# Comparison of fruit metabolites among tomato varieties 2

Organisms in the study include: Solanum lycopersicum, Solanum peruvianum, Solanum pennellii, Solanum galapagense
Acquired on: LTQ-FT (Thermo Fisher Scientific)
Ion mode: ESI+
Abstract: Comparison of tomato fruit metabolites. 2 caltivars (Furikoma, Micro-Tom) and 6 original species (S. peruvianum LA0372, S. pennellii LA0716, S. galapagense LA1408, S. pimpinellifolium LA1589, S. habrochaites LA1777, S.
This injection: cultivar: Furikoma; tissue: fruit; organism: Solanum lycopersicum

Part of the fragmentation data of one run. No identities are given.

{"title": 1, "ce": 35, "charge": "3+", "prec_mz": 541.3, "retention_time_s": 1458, "peaks": [[491.4,149],[498.0,36],[509.7,83],[525.7,54],[679.8,31],[736.5,999]]}

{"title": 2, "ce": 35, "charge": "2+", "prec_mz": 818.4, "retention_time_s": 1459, "peaks": [[666.0,215],[680.1,575],[736.3,400],[736.9,310],[744.5,187],[777.9,446],[778.5,188],[786.6,999],[800.8,150],[801.5,132],[1065.4,207],[1164.5,364],[1165.6,207],[1221.5,136]]}

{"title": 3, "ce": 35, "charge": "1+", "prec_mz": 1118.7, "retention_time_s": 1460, "peaks": [[874.4,226],[956.1,999],[989.4,661]]}

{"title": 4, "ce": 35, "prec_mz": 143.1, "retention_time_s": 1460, "peaks": [[71.0,75],[83.1,36],[97.2,118],[102.0,653],[107.1,61],[120.1,52],[122.0,37],[122.6,256],[125.1,999]]}

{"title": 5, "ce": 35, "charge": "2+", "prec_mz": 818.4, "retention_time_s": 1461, "peaks": [[666.0,195],[679.8,207],[680.4,218],[722.3,145],[736.5,601],[744.3,190],[777.8,397],[778.5,208],[786.6,999],[800.8,152],[1065.4,156],[1164.5,441],[1165.5,194],[1221.4,151]]}

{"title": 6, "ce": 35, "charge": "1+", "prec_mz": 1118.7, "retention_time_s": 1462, "peaks": [[666.1,200],[757.5,284],[939.4,595],[985.4,404],[1091.5,999],[1100.1,721]]}

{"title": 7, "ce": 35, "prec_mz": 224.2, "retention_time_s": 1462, "peaks": [[159.1,42],[161.1,131],[166.2,45],[168.1,44],[178.1,46],[182.1,58],[183.0,525],[189.0,77],[196.1,96],[197.0,53],[198.9,62],[206.3,110],[207.1,999],[208.0,269]]}

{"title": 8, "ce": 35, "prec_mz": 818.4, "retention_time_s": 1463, "peaks": [[455.3,95],[472.3,125],[571.4,97],[666.0,300],[680.1,724],[688.0,124],[722.3,95],[736.5,999],[744.6,253],[777.8,612],[778.4,153],[786.4,943],[787.0,380],[801.1,240]]}

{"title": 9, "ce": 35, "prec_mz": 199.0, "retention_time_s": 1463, "peaks": [[69.0,559],[81.2,588],[83.1,860],[93.0,422],[95.1,468],[97.1,999],[100.0,317],[107.1,502],[111.2,359],[114.1,307],[121.2,414],[125.2,266],[128.2,240],[158.0,292]]}

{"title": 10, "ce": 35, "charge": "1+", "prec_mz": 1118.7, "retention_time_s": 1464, "peaks": [[938.2,906],[1082.4,999],[1086.4,993],[1089.3,418]]}

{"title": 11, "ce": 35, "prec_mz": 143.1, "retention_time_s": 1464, "peaks": [[71.1,65],[85.0,64],[97.1,95],[99.0,41],[102.0,619],[107.2,30],[122.4,168],[125.0,999],[131.4,36],[134.0,36]]}

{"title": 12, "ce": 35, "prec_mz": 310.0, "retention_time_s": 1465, "peaks": [[175.1,32],[177.1,59],[202.0,90],[204.1,178],[208.0,39],[209.1,55],[244.1,251],[245.3,57],[246.0,535],[247.1,70],[268.0,393],[282.0,999]]}
